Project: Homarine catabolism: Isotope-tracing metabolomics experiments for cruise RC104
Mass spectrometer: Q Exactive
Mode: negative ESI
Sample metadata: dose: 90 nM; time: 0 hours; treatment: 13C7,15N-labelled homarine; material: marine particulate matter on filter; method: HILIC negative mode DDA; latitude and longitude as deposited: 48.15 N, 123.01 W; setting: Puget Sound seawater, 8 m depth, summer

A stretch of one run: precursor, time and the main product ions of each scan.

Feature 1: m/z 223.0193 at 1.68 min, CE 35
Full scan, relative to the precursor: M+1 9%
high [> 40 %]:
119.0103	139.0166	159.0230	203.0131
mid [10–40 %]:
223.0176	163.0005	183.0069	156.9426	99.0040
low [≤ 10 %]:
74.9926	96.9590	142.9940	78.9579	70.9926	179.0140	66.9441	140.9647	200.9327

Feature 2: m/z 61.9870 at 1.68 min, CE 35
high [> 40 %]:
61.9871
mid [10–40 %]:
61.9951
low [≤ 10 %]:
60.9919

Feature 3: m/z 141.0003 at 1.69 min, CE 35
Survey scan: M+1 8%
high [> 40 %]:
74.9926
mid [10–40 %]:
63.9613	141.0007
low [≤ 10 %]:
127.0725	75.9933

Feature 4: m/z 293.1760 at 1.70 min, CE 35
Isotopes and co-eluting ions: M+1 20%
high [> 40 %]:
221.1542	236.1051	220.1464
mid [10–40 %]:
293.1778
low [≤ 10 %]:
71.0125	61.9871	192.1149	96.9588

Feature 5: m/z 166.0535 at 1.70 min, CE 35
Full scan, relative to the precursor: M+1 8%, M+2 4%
high [> 40 %]:
166.0535	79.9561
low [≤ 10 %]:
80.9639

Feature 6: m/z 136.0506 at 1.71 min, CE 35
high [> 40 %]:
136.0508	118.0401
mid [10–40 %]:
63.9613	65.0133	94.0400	106.0400	110.9129	128.9892	50.9126

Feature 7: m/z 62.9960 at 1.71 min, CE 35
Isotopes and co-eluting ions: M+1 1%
high [> 40 %]:
62.9961
low [≤ 10 %]:
60.9919

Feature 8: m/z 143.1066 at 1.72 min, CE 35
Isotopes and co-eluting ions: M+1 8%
high [> 40 %]:
143.1067
mid [10–40 %]:
99.9247
low [≤ 10 %]:
76.9901	74.9460	91.1257

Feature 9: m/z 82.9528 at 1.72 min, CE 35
high [> 40 %]:
82.9529
low [≤ 10 %]:
66.9580

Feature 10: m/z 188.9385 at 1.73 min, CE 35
high [> 40 %]:
188.9386	56.9945
mid [10–40 %]:
59.9840	82.9529
low [≤ 10 %]:
147.0666	106.0397	162.9586	162.0666	168.9769

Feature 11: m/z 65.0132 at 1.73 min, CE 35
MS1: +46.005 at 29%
high [> 40 %]:
65.0133
low [≤ 10 %]:
64.0055	64.9690	63.9612

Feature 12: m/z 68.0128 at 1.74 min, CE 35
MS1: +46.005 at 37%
high [> 40 %]:
68.0129
mid [10–40 %]:
50.0024
low [≤ 10 %]:
65.9973	63.3656	63.0052

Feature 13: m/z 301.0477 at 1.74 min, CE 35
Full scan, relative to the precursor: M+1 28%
high [> 40 %]:
301.0480
mid [10–40 %]:
281.0416	261.0351	227.1081	257.1183
low [≤ 10 %]:
196.0517	273.3329	56.9543	92.0905

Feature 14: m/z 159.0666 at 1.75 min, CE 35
high [> 40 %]:
78.9176	118.9409
mid [10–40 %]:
159.0667	65.0133	132.0557	113.0960	106.0400	119.0102	118.0399	99.0039	139.0167	92.9999	91.0289	133.0098	61.9872
low [≤ 10 %]:
119.0477	74.9925	136.9514

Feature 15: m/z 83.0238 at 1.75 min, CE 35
high [> 40 %]:
83.0238
mid [10–40 %]:
66.9580

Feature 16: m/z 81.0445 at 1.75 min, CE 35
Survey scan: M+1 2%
high [> 40 %]:
81.0446
mid [10–40 %]:
65.0133
low [≤ 10 %]:
64.0180

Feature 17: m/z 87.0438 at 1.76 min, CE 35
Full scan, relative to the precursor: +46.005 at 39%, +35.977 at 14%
high [> 40 %]:
87.0439
low [≤ 10 %]:
82.9073	62.9735	66.0107

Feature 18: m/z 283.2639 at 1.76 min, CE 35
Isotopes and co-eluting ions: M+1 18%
high [> 40 %]:
283.2641
low [≤ 10 %]:
283.1194	283.1003

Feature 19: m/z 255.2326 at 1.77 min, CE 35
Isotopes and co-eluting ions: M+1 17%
high [> 40 %]:
255.2328
low [≤ 10 %]:
255.0688

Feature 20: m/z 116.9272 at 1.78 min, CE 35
high [> 40 %]:
116.9274
mid [10–40 %]:
99.9246
low [≤ 10 %]:
90.0085	73.0283

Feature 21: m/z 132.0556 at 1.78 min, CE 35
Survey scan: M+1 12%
high [> 40 %]:
91.0289	132.0556	67.0289
mid [10–40 %]:
105.0447	65.0133	81.0445
low [≤ 10 %]:
93.0001	106.0395	64.0181	91.9916	76.9368

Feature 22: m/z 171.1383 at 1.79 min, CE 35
high [> 40 %]:
171.1382
mid [10–40 %]:
144.0559	96.9589	65.0133	89.0133	130.0402
low [≤ 10 %]:
105.0446	127.1117	127.0755	129.0448	59.0126	81.0446	106.0398	127.0192	112.9349	83.0492	140.0090	120.8568

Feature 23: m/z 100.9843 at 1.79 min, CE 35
high [> 40 %]:
56.9945	74.9925	60.9919	84.9501
mid [10–40 %]:
58.0286	65.0344

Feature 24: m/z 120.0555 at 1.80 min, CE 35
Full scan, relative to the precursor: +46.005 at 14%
high [> 40 %]:
120.0556
low [≤ 10 %]:
79.0289	61.9872	93.0082	58.0381	79.9563

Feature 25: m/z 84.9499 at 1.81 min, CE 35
high [> 40 %]:
84.9499
low [≤ 10 %]:
68.9551

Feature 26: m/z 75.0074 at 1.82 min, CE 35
high [> 40 %]:
75.0075
mid [10–40 %]:
59.9661
low [≤ 10 %]:
67.6065	67.5434	60.1197	73.1649	52.8987

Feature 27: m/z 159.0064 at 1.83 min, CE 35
high [> 40 %]:
78.9176	133.0096	95.0102	118.9408
mid [10–40 %]:
75.0039	132.0555	65.0133	139.0003	93.0000	106.0398	113.0033	113.0961	119.0103	93.0527	118.0400	74.9926	99.0039	118.9940

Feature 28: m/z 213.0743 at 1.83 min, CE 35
high [> 40 %]:
213.0779
mid [10–40 %]:
64.9690	149.1155
low [≤ 10 %]:
63.9612	147.0998	142.0041	141.0005	93.0527	136.0427	92.0493	157.0152	156.0115	65.9684	148.1121	137.0463	146.0964	66.9648	94.0366

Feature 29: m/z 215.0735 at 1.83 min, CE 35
high [> 40 %]:
215.0736
mid [10–40 %]:
66.9648	149.1155	65.9570
low [≤ 10 %]:
147.0998	143.9997	144.0079	93.0526	92.0493	142.9963	85.0282	138.0385	159.0108	158.0075	139.0418	114.9350	171.0189	64.9689

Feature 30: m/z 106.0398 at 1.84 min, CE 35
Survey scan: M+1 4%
high [> 40 %]:
106.0398
mid [10–40 %]:
65.0133	64.0180
low [≤ 10 %]:
102.9939	89.8659	88.0784

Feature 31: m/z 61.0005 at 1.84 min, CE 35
high [> 40 %]:
60.9919

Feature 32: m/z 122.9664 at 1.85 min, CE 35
high [> 40 %]:
81.0446
mid [10–40 %]:
56.9946	82.0287	58.0287	64.0181	65.0133	96.0442
low [≤ 10 %]:
59.9841	95.8848	110.1035	109.9818

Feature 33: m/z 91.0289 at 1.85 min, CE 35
high [> 40 %]:
91.0289
mid [10–40 %]:
50.0024	74.9895
low [≤ 10 %]:
64.0181	59.9660	75.9609	65.0133

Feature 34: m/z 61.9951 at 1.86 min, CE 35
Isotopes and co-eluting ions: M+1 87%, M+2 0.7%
high [> 40 %]:
61.9871
mid [10–40 %]:
61.9952
low [≤ 10 %]:
60.9919

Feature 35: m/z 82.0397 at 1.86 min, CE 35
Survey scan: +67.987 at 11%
high [> 40 %]:
82.0398
mid [10–40 %]:
65.9974	66.9580	66.0086
low [≤ 10 %]:
66.0166	64.0181	63.9816	65.0307

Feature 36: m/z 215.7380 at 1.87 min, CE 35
high [> 40 %]:
144.0081
mid [10–40 %]:
66.9648	65.9570	68.9642	148.1126	92.0493	68.9692
low [≤ 10 %]:
144.9257	129.8345	149.9183	123.1467

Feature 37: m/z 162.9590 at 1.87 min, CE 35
high [> 40 %]:
56.9946	122.9664
mid [10–40 %]:
140.9771	121.0508
low [≤ 10 %]:
162.9592	136.0505	82.0397	119.0490	118.9915	135.0441	95.0602	61.9871	120.0557	135.0803

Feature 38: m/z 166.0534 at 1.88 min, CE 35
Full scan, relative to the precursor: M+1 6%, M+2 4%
high [> 40 %]:
166.0535	79.9561
low [≤ 10 %]:
80.9639

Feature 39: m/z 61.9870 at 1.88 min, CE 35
high [> 40 %]:
61.9871
mid [10–40 %]:
61.9952
low [≤ 10 %]:
60.9919

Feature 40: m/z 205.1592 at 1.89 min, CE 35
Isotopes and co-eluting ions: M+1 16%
high [> 40 %]:
205.1594
low [≤ 10 %]:
56.9946	166.0536	59.9841	161.0238	189.1278	72.9685	161.0601	79.9562

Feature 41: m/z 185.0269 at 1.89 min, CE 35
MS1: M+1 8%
high [> 40 %]:
185.0271
mid [10–40 %]:
79.9562
low [≤ 10 %]:
121.0648	170.0036	80.9641	113.0195	108.0206	65.0133	141.0911	97.0645

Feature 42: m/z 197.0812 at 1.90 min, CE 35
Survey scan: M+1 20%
high [> 40 %]:
153.0912	197.0814
low [≤ 10 %]:
109.0647	74.9925	114.9350	153.0346	125.0963	66.8999	138.9747	140.9645	57.0333

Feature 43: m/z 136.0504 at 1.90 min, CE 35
high [> 40 %]:
136.0506	118.0400	65.0134	65.9973	106.0399	127.0542	63.9613	52.9617	94.0397

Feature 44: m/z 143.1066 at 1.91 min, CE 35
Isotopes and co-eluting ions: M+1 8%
high [> 40 %]:
143.1068
low [≤ 10 %]:
99.9247	76.9902	66.8995	117.9463

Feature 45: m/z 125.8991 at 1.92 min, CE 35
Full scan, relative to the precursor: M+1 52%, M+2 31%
high [> 40 %]:
125.8987
low [≤ 10 %]:
53.7319	111.7288	70.8046	88.7701	85.6423	59.1096	59.1134	123.6523	102.0931	51.8911

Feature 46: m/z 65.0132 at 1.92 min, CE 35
high [> 40 %]:
65.0133
low [≤ 10 %]:
64.0055	64.9690

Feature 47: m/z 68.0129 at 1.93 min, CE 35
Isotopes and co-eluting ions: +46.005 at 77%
high [> 40 %]:
68.0129
mid [10–40 %]:
50.0024
low [≤ 10 %]:
65.9974	65.8489

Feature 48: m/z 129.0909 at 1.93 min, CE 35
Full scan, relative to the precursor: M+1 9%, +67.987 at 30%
high [> 40 %]:
129.0911
low [≤ 10 %]:
65.0134	85.0283	52.9771

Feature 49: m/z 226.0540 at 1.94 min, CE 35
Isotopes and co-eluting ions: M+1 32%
high [> 40 %]:
156.0115	57.0333	226.0539
mid [10–40 %]:
141.0004	209.9755	61.9872
low [≤ 10 %]:
92.0492	64.9691	182.1260	198.0241	121.0253	166.0539	93.0001	125.8986	63.9693

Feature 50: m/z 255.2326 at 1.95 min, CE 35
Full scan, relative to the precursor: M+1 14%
high [> 40 %]:
255.2328
low [≤ 10 %]:
211.0428

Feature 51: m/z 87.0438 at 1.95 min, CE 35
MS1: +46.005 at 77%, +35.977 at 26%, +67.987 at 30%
high [> 40 %]:
87.0439
low [≤ 10 %]:
79.1137	56.9772	69.0882	71.0947

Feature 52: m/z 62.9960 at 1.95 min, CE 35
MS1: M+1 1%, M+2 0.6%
high [> 40 %]:
62.9961
low [≤ 10 %]:
60.9920

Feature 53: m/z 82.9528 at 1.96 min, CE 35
high [> 40 %]:
82.9529
low [≤ 10 %]:
66.9580

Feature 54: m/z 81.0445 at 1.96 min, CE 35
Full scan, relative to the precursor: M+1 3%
high [> 40 %]:
81.0446
mid [10–40 %]:
65.0133
low [≤ 10 %]:
64.0180

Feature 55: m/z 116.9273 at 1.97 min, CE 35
high [> 40 %]:
116.9274
mid [10–40 %]:
99.9246
low [≤ 10 %]:
90.0085	73.0283

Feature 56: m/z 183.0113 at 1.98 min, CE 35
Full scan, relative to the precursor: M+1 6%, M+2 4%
high [> 40 %]:
183.0114
mid [10–40 %]:
80.9640
low [≤ 10 %]:
119.0491	79.9561	76.9901	139.1118

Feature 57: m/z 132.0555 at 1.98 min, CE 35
high [> 40 %]:
91.0289	132.0557	67.0289
mid [10–40 %]:
105.0446	81.0446	65.0133
low [≤ 10 %]:
106.0397	64.0182	93.0002	77.0133	95.8561	50.0024	63.9125	71.0680

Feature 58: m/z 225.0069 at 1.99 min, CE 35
high [> 40 %]:
225.0071	208.9758
mid [10–40 %]:
80.9639	145.0497	68.9970
low [≤ 10 %]:
181.1223	118.9408	181.0860	153.0911	204.9782	155.0009	96.9590	93.0000	123.0437	207.1389	150.9878	198.0784	135.0668

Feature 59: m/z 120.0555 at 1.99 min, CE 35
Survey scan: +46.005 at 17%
high [> 40 %]:
120.0556
low [≤ 10 %]:
79.0290	61.9871	65.0133	93.0448	97.0545	65.9971	112.8799	73.0251

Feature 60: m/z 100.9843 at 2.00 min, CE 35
high [> 40 %]:
56.9946	74.9926	60.9919
mid [10–40 %]:
84.9499	80.8946	76.9668	88.9493	81.0380	67.0534

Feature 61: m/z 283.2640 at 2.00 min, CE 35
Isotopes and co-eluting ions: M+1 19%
high [> 40 %]:
283.2641
low [≤ 10 %]:
283.1186

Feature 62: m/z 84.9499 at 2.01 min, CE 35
high [> 40 %]:
84.9500
low [≤ 10 %]:
68.9550

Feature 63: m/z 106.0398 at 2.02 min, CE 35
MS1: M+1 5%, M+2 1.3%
high [> 40 %]:
106.0398
mid [10–40 %]:
65.0133	64.0180
low [≤ 10 %]:
59.9953	79.0289

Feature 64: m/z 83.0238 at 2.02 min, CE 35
high [> 40 %]:
83.0239	66.9580

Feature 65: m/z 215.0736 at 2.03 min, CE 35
high [> 40 %]:
215.0737
mid [10–40 %]:
66.9648	149.1155	65.9570
low [≤ 10 %]:
147.1000	143.9999	144.0079	142.9964	93.0528	138.0386	92.0493	159.0107	135.0094	139.0420	158.0073	85.0283	171.1020	171.0192

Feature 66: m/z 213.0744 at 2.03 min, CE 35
high [> 40 %]:
213.0780
mid [10–40 %]:
64.9690	149.1156	63.9612
low [≤ 10 %]:
147.0999	142.0042	141.0006	93.0527	136.0427	92.0494	137.0464	157.0152	156.0114	65.9685	148.1122	146.0966	66.9648	94.0368

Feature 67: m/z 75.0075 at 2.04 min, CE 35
high [> 40 %]:
75.0075
mid [10–40 %]:
59.9661
low [≤ 10 %]:
72.4920	63.8114	69.4255	73.4343	65.5118	50.4097	59.1920

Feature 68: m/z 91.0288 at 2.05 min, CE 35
high [> 40 %]:
91.0289
mid [10–40 %]:
50.0024	74.9895
low [≤ 10 %]:
64.0180	75.9609	65.0133	59.9661	59.0126	71.0122	62.9663

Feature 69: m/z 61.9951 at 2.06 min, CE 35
high [> 40 %]:
61.9872
mid [10–40 %]:
61.9952
low [≤ 10 %]:
60.9919

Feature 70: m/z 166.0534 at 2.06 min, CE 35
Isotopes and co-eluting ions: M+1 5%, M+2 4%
high [> 40 %]:
166.0535	79.9561
low [≤ 10 %]:
80.9639

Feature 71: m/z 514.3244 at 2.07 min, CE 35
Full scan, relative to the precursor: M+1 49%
high [> 40 %]:
61.9871

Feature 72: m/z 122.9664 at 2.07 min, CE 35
high [> 40 %]:
81.0446
mid [10–40 %]:
82.0285	56.9946	58.0286	59.9840	64.0181
low [≤ 10 %]:
96.0441	82.9529	55.9959	59.0264	100.9890

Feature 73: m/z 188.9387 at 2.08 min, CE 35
high [> 40 %]:
188.9387	56.9946
mid [10–40 %]:
59.9841
low [≤ 10 %]:
82.9529	162.9594	147.0667	106.0397	105.0145	171.0649

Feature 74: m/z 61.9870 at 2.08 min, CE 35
high [> 40 %]:
61.9872
mid [10–40 %]:
61.9952
low [≤ 10 %]:
60.9919
